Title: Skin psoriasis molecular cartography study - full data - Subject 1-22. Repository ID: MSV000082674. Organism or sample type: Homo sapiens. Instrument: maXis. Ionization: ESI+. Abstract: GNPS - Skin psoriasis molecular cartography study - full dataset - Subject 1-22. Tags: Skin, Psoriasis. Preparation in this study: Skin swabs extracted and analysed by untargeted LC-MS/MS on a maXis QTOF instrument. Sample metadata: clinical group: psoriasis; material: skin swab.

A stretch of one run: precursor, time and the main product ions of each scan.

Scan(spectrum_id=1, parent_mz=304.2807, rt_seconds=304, masses=[201.0558, 233.0689, 233.1941, 235.0859, 245.1560, 256.2630, 269.2642, 270.0279, 281.9371, 304.2812], heights=[16, 15, 16, 10, 18, 15, 10, 14, 11, 100])

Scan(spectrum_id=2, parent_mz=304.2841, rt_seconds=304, masses=[184.9749, 229.2163, 243.2327, 251.2316, 268.2603, 280.9397, 285.1931, 286.2721, 287.1001, 304.2809], heights=[7, 4, 9, 8, 16, 4, 5, 23, 10, 100])

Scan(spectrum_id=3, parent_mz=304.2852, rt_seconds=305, masses=[109.0673, 181.0910, 209.0917, 229.1044, 242.2468, 257.2668, 268.2706, 269.2605, 286.2784, 304.2883], heights=[11, 9, 8, 9, 7, 8, 8, 15, 7, 100])

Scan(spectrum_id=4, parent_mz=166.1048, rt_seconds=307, masses=[87.0439, 98.0164, 102.9744, 108.9991, 120.9789, 124.0880, 148.0906, 149.0753], heights=[74, 18, 93, 100, 60, 42, 61, 76])

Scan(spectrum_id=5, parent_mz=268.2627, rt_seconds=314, masses=[211.0115, 229.2388, 238.2574, 239.0518, 239.9523, 266.1133], heights=[40, 49, 100, 9, 19, 32])

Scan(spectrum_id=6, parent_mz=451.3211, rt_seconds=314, masses=[141.0291, 225.1020, 226.1482, 268.2643, 269.2641, 278.1983, 296.8772, 392.1180, 395.0901, 425.1199], heights=[12, 11, 10, 100, 16, 8, 10, 9, 13, 8])

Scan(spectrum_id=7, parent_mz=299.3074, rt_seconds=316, masses=[93.0734, 147.0606, 179.1165, 218.8680, 224.9115, 249.0193, 257.1632, 257.2439, 268.2571, 269.2749], heights=[29, 21, 12, 15, 13, 11, 22, 34, 100, 17])

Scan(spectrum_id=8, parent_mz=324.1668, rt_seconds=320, masses=[125.0942, 174.0370, 176.0842, 182.0781, 184.0812, 201.0977, 203.1062, 215.1066, 229.0464, 324.1681], heights=[29, 29, 65, 44, 31, 43, 31, 40, 32, 100])

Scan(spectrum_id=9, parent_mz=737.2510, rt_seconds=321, masses=[133.0833, 137.0592, 177.0502, 177.1104, 196.0728, 233.0699, 251.1355, 308.1852, 436.2077, 737.2549], heights=[21, 19, 44, 50, 25, 22, 29, 19, 19, 100])

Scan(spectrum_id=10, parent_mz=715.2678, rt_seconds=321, masses=[87.0402, 177.0539, 178.0597, 201.0861, 247.0601, 321.1266, 327.1573, 343.0632, 353.0994, 521.2050], heights=[4, 100, 15, 5, 10, 4, 10, 4, 5, 4])

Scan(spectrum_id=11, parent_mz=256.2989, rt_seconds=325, masses=[141.0642, 197.1594, 229.1029, 237.1871, 239.1922, 256.2962], heights=[15, 14, 6, 12, 17, 100])

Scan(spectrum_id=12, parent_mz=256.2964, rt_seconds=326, masses=[124.0320, 125.1005, 174.1346], heights=[100, 82, 70])

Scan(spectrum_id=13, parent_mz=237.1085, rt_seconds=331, masses=[102.0618, 119.0491, 120.0536, 125.0282, 177.1197, 194.9863, 195.0993, 214.9955, 216.9728, 219.1996], heights=[6, 100, 8, 2, 3, 4, 4, 5, 6, 7])

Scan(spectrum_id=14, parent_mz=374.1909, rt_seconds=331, masses=[90.9757, 93.0686, 96.0894, 101.0594, 119.0477, 120.0502, 227.0666, 237.1081, 263.2297, 314.1771], heights=[9, 10, 12, 14, 14, 10, 10, 100, 10, 10])

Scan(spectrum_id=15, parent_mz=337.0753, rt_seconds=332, masses=[176.9050, 235.1565, 243.9546, 261.9402, 293.1227, 296.9439, 300.2523, 335.0968, 335.2091, 337.0781], heights=[14, 20, 18, 17, 33, 12, 22, 23, 6, 100])

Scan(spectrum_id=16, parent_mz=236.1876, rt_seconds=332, masses=[86.0978, 119.0461, 125.0192, 213.9241, 236.1840], heights=[100, 72, 10, 18, 87])

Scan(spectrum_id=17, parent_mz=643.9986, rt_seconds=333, masses=[101.0993, 176.0746, 177.1121, 221.1429, 281.1605, 401.2637, 441.2581, 579.1062, 607.3083, 644.0040], heights=[16, 15, 100, 23, 17, 17, 15, 21, 16, 62])

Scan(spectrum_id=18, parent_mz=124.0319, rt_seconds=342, masses=[124.0358, 124.0862, 124.2446, 124.4494], heights=[42, 100, 2, 2])

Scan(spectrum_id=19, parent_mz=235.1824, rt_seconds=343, masses=[86.0961, 170.9405, 175.0966, 176.1147, 210.9584, 218.0450, 235.1788], heights=[14, 5, 5, 6, 5, 6, 100])

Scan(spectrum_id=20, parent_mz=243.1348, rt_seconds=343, masses=[137.0952, 167.1170, 236.9882, 243.1361], heights=[23, 16, 13, 100])

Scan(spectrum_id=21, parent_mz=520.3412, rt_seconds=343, masses=[104.1074, 166.0587, 184.0757, 185.0732, 193.1195, 258.1035, 263.1547, 300.1122, 507.4973, 518.3020], heights=[31, 31, 100, 29, 24, 28, 26, 25, 31, 26])

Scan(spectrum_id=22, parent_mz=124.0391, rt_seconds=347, masses=[123.0968, 124.0380, 124.0856, 124.4955], heights=[16, 66, 100, 5])

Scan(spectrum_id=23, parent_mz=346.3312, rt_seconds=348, masses=[226.2327, 271.2337, 282.3221, 292.3094, 299.1208, 318.0800, 323.0484, 324.9062, 325.0557, 346.3262], heights=[15, 17, 21, 18, 12, 11, 17, 18, 19, 100])

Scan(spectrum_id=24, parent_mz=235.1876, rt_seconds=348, masses=[86.0965, 86.1580, 177.0920], heights=[100, 5, 19])

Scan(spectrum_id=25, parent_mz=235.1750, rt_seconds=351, masses=[86.0968, 110.9797, 192.0910], heights=[100, 16, 21])

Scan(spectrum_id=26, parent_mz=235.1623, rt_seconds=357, masses=[86.0954, 125.0311, 173.0780, 222.0152], heights=[100, 61, 23, 8])

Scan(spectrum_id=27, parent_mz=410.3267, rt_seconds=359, masses=[170.9952, 178.1228, 233.1422, 252.2598, 264.2622, 331.2118, 352.2112, 359.0195, 360.0163, 371.2416], heights=[100, 74, 74, 47, 62, 49, 65, 47, 72, 40])

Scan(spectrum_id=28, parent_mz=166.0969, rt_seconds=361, masses=[102.9688, 103.0533, 105.8742, 120.0852, 124.0833, 125.0863, 125.9771, 134.0602, 162.0098], heights=[38, 25, 74, 56, 51, 62, 55, 71, 100])

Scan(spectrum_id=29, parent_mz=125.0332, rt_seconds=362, masses=[84.9568, 119.9554, 125.0302], heights=[89, 100, 40])

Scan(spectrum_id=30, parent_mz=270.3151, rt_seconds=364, masses=[80.9433, 111.0471, 134.0119, 154.0884, 189.1121, 231.1278, 237.1189, 270.3188], heights=[6, 7, 11, 4, 7, 10, 8, 100])

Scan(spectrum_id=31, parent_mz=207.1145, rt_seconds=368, masses=[162.0072, 165.1271], heights=[68, 100])

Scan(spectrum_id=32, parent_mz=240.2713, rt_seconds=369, masses=[178.9525, 233.9349, 240.2710], heights=[10, 8, 100])

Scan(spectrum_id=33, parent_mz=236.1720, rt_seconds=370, masses=[86.0983, 185.9240, 204.0937, 212.9600, 216.0771], heights=[100, 16, 15, 19, 18])

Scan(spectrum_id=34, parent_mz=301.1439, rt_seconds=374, masses=[125.0991, 165.0547, 191.1047, 241.1308, 243.0343, 245.0793, 285.0344, 297.0720], heights=[75, 85, 78, 80, 78, 66, 100, 75])

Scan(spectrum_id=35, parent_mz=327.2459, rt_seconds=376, masses=[97.1004, 107.0867, 161.1360, 173.0893, 212.9978, 240.8820, 283.1366, 285.2734, 303.2658, 325.2873], heights=[100, 83, 44, 66, 26, 38, 38, 40, 45, 37])

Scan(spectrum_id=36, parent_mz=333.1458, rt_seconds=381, masses=[83.0850, 119.0407, 173.1271, 175.1107, 209.0791, 240.2596, 264.8562, 333.1448], heights=[17, 11, 17, 28, 11, 15, 10, 100])

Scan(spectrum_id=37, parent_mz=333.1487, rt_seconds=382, masses=[89.0576, 91.0558, 95.0170, 119.0450, 237.0471, 240.2682, 242.2814, 252.1784, 331.2054, 333.1447], heights=[22, 17, 14, 14, 16, 33, 24, 16, 45, 100])

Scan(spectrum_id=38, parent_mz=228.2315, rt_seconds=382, masses=[102.0811, 105.9395, 192.1434, 209.1518, 228.2297], heights=[9, 7, 8, 8, 100])

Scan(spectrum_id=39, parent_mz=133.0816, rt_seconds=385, masses=[86.0961], heights=[100])

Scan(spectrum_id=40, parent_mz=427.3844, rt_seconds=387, masses=[136.9185, 157.1039, 224.1033, 273.1660, 313.9600, 324.3248, 325.3273, 354.1115, 385.1834, 408.2972], heights=[4, 3, 3, 3, 3, 100, 12, 3, 4, 3])

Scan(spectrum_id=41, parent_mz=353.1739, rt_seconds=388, masses=[107.0809, 117.0720, 219.0954, 238.0103, 239.0946, 270.8172, 295.2815, 313.2917, 331.3042, 353.1776], heights=[9, 14, 10, 11, 10, 11, 9, 13, 100, 24])

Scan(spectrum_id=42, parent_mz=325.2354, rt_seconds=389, masses=[95.0118, 141.0911, 162.0939, 189.1286, 266.2567, 267.2649, 282.2123, 285.3569, 309.2380, 325.2386], heights=[19, 23, 22, 5, 15, 19, 19, 8, 13, 100])

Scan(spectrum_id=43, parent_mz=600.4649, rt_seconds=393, masses=[89.0580, 117.0862, 133.0822, 169.1908, 175.0921, 177.1075, 327.1964, 583.4266, 584.4387, 600.4598], heights=[12, 10, 22, 8, 6, 44, 9, 32, 7, 100])

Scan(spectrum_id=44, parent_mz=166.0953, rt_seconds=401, masses=[81.0431, 108.0152, 124.0866, 143.9946, 162.0020, 166.0955], heights=[11, 9, 43, 20, 11, 100])

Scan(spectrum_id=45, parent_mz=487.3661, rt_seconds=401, masses=[97.0649, 133.0887, 171.1013, 191.1082, 193.1219, 279.2333, 299.2343, 315.2213, 415.2585, 487.3597], heights=[13, 29, 12, 11, 11, 11, 12, 12, 12, 100])

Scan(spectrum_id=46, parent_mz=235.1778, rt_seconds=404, masses=[86.0952, 135.0626, 152.0101, 178.1430, 193.9418], heights=[100, 45, 25, 40, 32])

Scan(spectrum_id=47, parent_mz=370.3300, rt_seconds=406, masses=[95.0183, 106.0869, 245.2288, 256.8175, 315.1199, 327.2298, 350.7594, 352.3680, 368.2516, 370.3347], heights=[13, 59, 11, 12, 14, 14, 12, 12, 11, 100])

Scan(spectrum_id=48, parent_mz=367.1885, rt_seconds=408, masses=[97.1029, 113.0594, 121.0288, 130.0767, 169.0336, 252.1918, 275.2864, 325.2425, 365.1270, 365.1881], heights=[100, 70, 66, 52, 88, 64, 78, 47, 73, 60])

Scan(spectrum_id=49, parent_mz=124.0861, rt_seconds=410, masses=[123.0751, 124.0310, 124.0870], heights=[2, 12, 100])

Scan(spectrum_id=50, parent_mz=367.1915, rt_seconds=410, masses=[135.1187, 215.1772, 306.0158, 308.8294, 323.2487, 329.1819, 365.1719, 367.1893], heights=[25, 21, 5, 8, 12, 23, 17, 100])

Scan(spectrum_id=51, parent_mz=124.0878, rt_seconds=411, masses=[124.0339, 124.0869], heights=[20, 100])

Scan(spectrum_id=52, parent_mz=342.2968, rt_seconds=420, masses=[86.0584, 123.1139, 139.1401, 199.1518, 237.0726, 240.9557, 245.2185, 301.2035, 309.2155, 324.2928], heights=[56, 32, 59, 51, 39, 39, 30, 54, 32, 100])

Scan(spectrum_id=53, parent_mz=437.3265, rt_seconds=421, masses=[100.0413, 311.2554, 317.1588, 332.2195, 339.2036, 339.2888, 394.2200, 420.2341, 435.2751, 437.3230], heights=[28, 31, 13, 29, 16, 45, 21, 22, 20, 100])

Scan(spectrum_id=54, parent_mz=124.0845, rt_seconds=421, masses=[123.0889, 124.0367, 124.0871, 124.2269], heights=[2, 17, 100, 1])

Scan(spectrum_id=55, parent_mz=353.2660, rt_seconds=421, masses=[95.0192, 117.0711, 120.0063, 253.2843, 305.1494, 331.3012, 332.3033, 335.2873, 351.3196, 353.2608], heights=[14, 11, 10, 12, 10, 100, 27, 11, 11, 52])

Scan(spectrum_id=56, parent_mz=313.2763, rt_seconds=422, masses=[183.1310, 207.1789, 271.0516, 296.2134, 311.2528, 311.7519, 313.2737], heights=[5, 17, 8, 8, 100, 8, 69])

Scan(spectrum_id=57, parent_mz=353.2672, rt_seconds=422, masses=[113.0792, 128.0933, 147.0792, 173.0538, 223.0518, 282.2879, 331.3022, 332.3090, 349.3109, 353.2705], heights=[16, 11, 11, 13, 12, 15, 100, 25, 19, 84])

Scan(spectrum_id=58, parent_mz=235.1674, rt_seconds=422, masses=[86.0959], heights=[100])

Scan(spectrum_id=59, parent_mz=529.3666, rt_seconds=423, masses=[102.0648, 117.0887, 133.0900, 177.1055, 233.1110, 261.1514, 327.1835, 447.3078, 523.3833, 529.3647], heights=[7, 7, 11, 6, 7, 6, 6, 5, 6, 100])

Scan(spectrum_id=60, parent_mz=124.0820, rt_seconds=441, masses=[123.0458, 123.0756, 123.0926, 124.0359, 124.0860], heights=[3, 2, 3, 21, 100])

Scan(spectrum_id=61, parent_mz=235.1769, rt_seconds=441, masses=[86.0986, 194.9478, 235.1796], heights=[12, 3, 100])

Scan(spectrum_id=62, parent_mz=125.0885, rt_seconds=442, masses=[124.0433, 124.0867, 125.0271, 125.0804, 125.1072], heights=[17, 100, 12, 40, 15])

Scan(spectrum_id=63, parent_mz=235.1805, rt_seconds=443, masses=[86.0959, 235.1802], heights=[13, 100])

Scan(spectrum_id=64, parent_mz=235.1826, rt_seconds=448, masses=[86.0957, 191.0965, 193.1527, 235.1804], heights=[24, 5, 3, 100])

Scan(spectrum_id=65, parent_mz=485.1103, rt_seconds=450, masses=[95.0888, 225.0497, 257.2494, 285.0070, 339.2863, 342.9939, 359.0256, 360.0335, 483.2592, 483.3501], heights=[63, 80, 65, 46, 48, 50, 62, 100, 61, 46])

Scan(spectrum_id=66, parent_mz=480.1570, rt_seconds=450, masses=[148.0697, 326.9668, 345.9750, 346.9866, 359.0273, 360.0253, 429.0922, 463.1324, 464.1302, 465.1306], heights=[35, 33, 35, 37, 100, 32, 65, 85, 32, 31])

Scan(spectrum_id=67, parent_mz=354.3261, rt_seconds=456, masses=[93.0375, 95.0167, 99.0620, 103.0569, 147.0806, 313.2899, 314.2992, 331.3022, 332.2990, 333.3055], heights=[9, 10, 14, 8, 15, 20, 11, 100, 23, 9])

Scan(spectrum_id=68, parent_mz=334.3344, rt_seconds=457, masses=[89.0618, 107.0718, 127.1461, 166.0464, 240.2719, 317.3090, 318.2964, 319.1598, 332.3279], heights=[18, 100, 12, 4, 4, 58, 8, 7, 9])

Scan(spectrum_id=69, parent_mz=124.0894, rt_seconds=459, masses=[123.0928, 124.0365, 124.0873], heights=[12, 13, 100])

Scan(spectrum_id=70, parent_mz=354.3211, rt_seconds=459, masses=[109.0996, 117.0759, 193.1595, 272.1479, 303.2650, 313.2938, 314.2884, 331.3001, 332.3044, 354.3202], heights=[6, 7, 6, 6, 7, 23, 9, 100, 19, 97])

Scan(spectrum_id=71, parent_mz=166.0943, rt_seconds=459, masses=[124.0817, 125.0293, 125.0918], heights=[100, 23, 21])

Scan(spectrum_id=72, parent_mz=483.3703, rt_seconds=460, masses=[132.0730, 191.1777, 237.1074, 247.2410, 339.2876, 463.4058, 467.3764, 481.3188, 481.3713, 483.3750], heights=[23, 13, 17, 15, 40, 14, 19, 22, 23, 100])

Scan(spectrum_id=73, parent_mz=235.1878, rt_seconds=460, masses=[86.0956, 87.1003, 194.0733], heights=[100, 20, 20])

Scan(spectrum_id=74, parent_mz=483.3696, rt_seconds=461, masses=[95.0835, 123.1157, 135.0795, 161.0405, 178.1106, 189.1116, 291.1712, 381.2902, 435.3678, 483.3730], heights=[9, 9, 11, 9, 13, 8, 8, 11, 10, 100])

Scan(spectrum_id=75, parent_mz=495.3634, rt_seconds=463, masses=[139.1139, 183.0990, 223.1691, 268.3003, 313.2732, 381.2918, 479.3610, 479.4266, 492.3969, 495.3595], heights=[14, 9, 9, 10, 10, 17, 18, 8, 8, 100])

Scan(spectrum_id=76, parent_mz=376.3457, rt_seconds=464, masses=[231.1308, 245.1120, 267.2727, 279.1266, 341.3055, 342.3017, 347.3243, 359.3215, 359.7274, 360.3136], heights=[16, 28, 100, 16, 90, 32, 15, 37, 7, 15])

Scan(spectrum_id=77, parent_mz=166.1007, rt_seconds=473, masses=[80.9477, 107.0618, 124.0892, 148.0870, 166.0967], heights=[11, 14, 14, 9, 100])

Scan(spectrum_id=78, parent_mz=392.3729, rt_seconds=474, masses=[89.0558, 133.0861, 151.0932, 152.0968, 187.1392, 237.0957, 313.3075, 353.2827, 375.3459, 376.3545], heights=[39, 20, 16, 19, 14, 15, 15, 19, 100, 28])

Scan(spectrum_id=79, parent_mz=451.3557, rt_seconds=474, masses=[177.1586, 178.1651, 188.1107, 199.1494, 201.1612, 205.1933, 261.1803, 301.2279, 391.3442, 392.3322], heights=[78, 44, 50, 49, 100, 47, 48, 43, 82, 60])

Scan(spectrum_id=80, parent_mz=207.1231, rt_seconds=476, masses=[95.9274, 123.0903, 165.1151, 166.1062, 207.1237], heights=[6, 21, 23, 15, 100])

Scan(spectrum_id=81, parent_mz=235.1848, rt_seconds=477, masses=[86.0961, 87.1033, 175.0508, 235.1809], heights=[14, 4, 3, 100])

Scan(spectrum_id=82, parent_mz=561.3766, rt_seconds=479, masses=[81.0294, 209.1165, 249.1045, 250.1056, 261.1794, 263.1544, 311.3164, 469.0695, 559.1109, 561.3754], heights=[14, 12, 12, 14, 11, 16, 10, 12, 12, 100])

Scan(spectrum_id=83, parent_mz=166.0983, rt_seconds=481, masses=[83.0601, 121.0597, 121.0745, 124.0856, 125.0743, 125.1040, 166.0980], heights=[13, 7, 6, 26, 11, 6, 100])

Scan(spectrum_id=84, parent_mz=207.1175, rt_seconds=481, masses=[124.0796, 125.0870, 136.0822, 163.1279, 165.1143, 166.0939, 207.1201], heights=[17, 25, 5, 13, 52, 13, 100])

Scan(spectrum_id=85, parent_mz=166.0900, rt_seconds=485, masses=[83.0623, 124.0874, 125.0719], heights=[26, 100, 22])

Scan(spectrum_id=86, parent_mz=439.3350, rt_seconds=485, masses=[105.1183, 148.1149, 231.2037, 280.1162, 297.2410, 297.2699, 416.2714, 437.2544, 437.3427, 439.3357], heights=[9, 16, 11, 14, 14, 9, 10, 9, 13, 100])

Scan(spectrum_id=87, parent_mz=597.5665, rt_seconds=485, masses=[133.0760, 137.0550, 191.1436, 194.1165, 213.1087, 285.1724, 299.2381, 393.2091, 580.4612, 597.5699], heights=[17, 17, 18, 16, 17, 16, 17, 17, 20, 100])

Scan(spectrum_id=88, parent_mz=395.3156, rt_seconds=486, masses=[173.0865, 185.0683, 230.0806, 279.1269, 280.0465, 307.2625, 353.2925, 364.1422, 368.8902, 393.3628], heights=[62, 54, 68, 59, 37, 83, 100, 18, 31, 53])

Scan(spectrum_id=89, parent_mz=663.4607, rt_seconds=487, masses=[115.0732, 159.1386, 175.1375, 305.1395, 387.2394, 391.2989, 439.3911, 599.4575, 643.5880, 661.4644], heights=[71, 52, 97, 76, 65, 62, 61, 60, 100, 95])

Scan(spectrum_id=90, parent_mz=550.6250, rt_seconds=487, masses=[133.0888, 151.1054, 168.0362, 183.2092, 293.1375, 299.3539, 309.2198, 515.3469, 548.6234, 550.6274], heights=[12, 6, 8, 5, 5, 6, 7, 7, 7, 100])

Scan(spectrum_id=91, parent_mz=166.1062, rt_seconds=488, masses=[82.0657, 107.0553, 124.0883, 125.0741, 126.0575, 148.0931], heights=[13, 21, 100, 36, 13, 18])

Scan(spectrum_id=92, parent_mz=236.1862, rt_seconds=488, masses=[86.0958, 89.0232, 194.1206, 236.1855], heights=[100, 8, 16, 63])

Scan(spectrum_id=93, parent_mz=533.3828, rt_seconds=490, masses=[131.0735, 225.2555, 236.0668, 252.1346, 265.1587, 363.1670, 440.2592, 531.1804, 531.3277, 533.3835], heights=[21, 19, 23, 21, 22, 20, 23, 23, 19, 100])

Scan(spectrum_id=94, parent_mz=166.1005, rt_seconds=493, masses=[121.0803, 122.9825, 124.0890, 125.0736, 166.0975], heights=[5, 4, 26, 6, 100])

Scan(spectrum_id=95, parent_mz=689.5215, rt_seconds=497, masses=[97.1014, 101.0585, 117.0902, 147.0964, 175.1320, 212.1335, 215.1503, 291.2235, 687.4948, 689.5145], heights=[3, 3, 9, 4, 5, 4, 5, 4, 3, 100])

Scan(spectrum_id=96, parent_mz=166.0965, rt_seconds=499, masses=[124.0841, 151.0058, 166.0990], heights=[42, 9, 100])

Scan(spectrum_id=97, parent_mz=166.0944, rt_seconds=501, masses=[81.0418, 82.0272, 124.0416, 124.0859, 125.0697, 125.0869, 148.0806, 149.0876], heights=[26, 20, 28, 100, 72, 43, 9, 27])

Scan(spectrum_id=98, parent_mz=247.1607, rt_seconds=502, masses=[93.0686, 124.0856, 162.1016, 206.1365, 247.1638], heights=[20, 100, 12, 19, 50])

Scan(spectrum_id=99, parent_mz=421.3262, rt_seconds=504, masses=[82.9438, 176.1484, 233.0226, 233.0825, 259.2038, 382.1015, 403.3812], heights=[95, 86, 100, 65, 94, 73, 78])

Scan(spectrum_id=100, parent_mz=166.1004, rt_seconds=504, masses=[98.0671, 124.0875, 125.0637, 148.0406, 166.0975], heights=[3, 16, 2, 5, 100])

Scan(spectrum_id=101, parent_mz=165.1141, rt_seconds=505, masses=[107.0611, 120.0806, 123.0925, 124.0863, 148.0849, 149.1124, 165.1106], heights=[26, 18, 27, 81, 20, 4, 100])

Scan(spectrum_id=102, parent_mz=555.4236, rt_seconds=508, masses=[153.0851, 191.1277, 201.1066, 253.0981, 304.2280, 520.4042, 539.4177, 552.6329, 553.8906, 555.4210], heights=[12, 10, 12, 11, 10, 11, 13, 24, 11, 100])

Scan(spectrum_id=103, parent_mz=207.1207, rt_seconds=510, masses=[148.0853, 149.0652, 149.0908, 150.0638, 161.0744, 165.1171, 166.0998, 167.1003, 178.1026, 205.1276], heights=[43, 9, 12, 8, 15, 100, 19, 8, 15, 12])

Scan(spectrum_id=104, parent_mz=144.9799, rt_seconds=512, masses=[103.0528, 103.9555, 104.0471, 121.9645, 144.9827], heights=[27, 10, 60, 63, 100])

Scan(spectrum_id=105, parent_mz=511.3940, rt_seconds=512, masses=[128.1554, 133.0862, 235.1257, 309.3084, 374.1277, 441.2906, 466.3764, 489.8219, 509.3420, 511.3983], heights=[11, 21, 9, 8, 6, 8, 6, 6, 12, 100])

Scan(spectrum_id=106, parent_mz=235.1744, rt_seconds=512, masses=[86.0946, 87.1011, 177.0505, 179.0745, 191.1033, 228.1929], heights=[100, 45, 12, 18, 10, 4])

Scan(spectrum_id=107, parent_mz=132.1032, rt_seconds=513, masses=[86.0974, 132.1040], heights=[40, 100])

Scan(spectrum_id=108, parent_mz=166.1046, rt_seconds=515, masses=[109.0728, 124.0348, 124.0880, 148.0891, 150.0930, 151.0112], heights=[19, 16, 100, 13, 15, 8])

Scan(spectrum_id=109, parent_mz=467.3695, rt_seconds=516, masses=[133.0848, 165.0734, 194.1255, 227.1042, 235.1652, 331.1355, 417.1454, 465.3148, 465.3706, 467.3723], heights=[14, 9, 12, 10, 13, 8, 14, 16, 13, 100])

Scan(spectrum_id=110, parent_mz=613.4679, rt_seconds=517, masses=[85.1007, 117.0911, 124.0753, 133.0980, 153.1698, 233.1712, 277.1699, 311.1814, 411.3659, 613.4625], heights=[19, 31, 18, 20, 18, 22, 17, 17, 27, 100])

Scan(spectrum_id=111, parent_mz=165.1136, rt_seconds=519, masses=[109.0987, 123.0523, 124.0881, 125.0845, 148.0855, 165.1117], heights=[8, 6, 30, 14, 3, 100])

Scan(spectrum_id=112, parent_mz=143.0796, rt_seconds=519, masses=[101.0715, 102.0708, 121.9660], heights=[100, 14, 14])

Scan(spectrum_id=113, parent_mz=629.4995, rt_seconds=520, masses=[117.0903, 118.0990, 127.1462, 169.1972, 175.1291, 176.1331, 215.1443, 225.2501, 342.3499, 629.4973], heights=[31, 8, 8, 10, 12, 9, 9, 14, 9, 100])

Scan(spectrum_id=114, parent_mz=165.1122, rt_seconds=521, masses=[109.0735, 120.0840, 124.0853, 149.0677, 165.1127], heights=[7, 5, 57, 6, 100])

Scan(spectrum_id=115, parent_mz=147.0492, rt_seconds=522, masses=[104.0206, 104.0452, 105.9485, 121.0771, 123.9659, 129.0248, 130.0253, 133.9556], heights=[7, 42, 14, 17, 100, 16, 38, 8])

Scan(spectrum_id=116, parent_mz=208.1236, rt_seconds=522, masses=[138.0374, 148.0853, 150.1006, 165.1104, 166.1149, 208.1244], heights=[15, 38, 18, 96, 100, 69])

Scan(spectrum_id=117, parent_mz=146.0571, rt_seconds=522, masses=[87.0161, 104.0447, 105.0480, 121.9653, 123.9648, 130.0237, 146.0582], heights=[15, 100, 13, 51, 44, 20, 17])

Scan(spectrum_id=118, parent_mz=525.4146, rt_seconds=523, masses=[85.1037, 97.1005, 133.0871, 140.0666, 143.1035, 149.0180, 506.1945, 522.5972, 523.6017, 525.4142], heights=[14, 13, 9, 14, 9, 10, 9, 46, 52, 100])
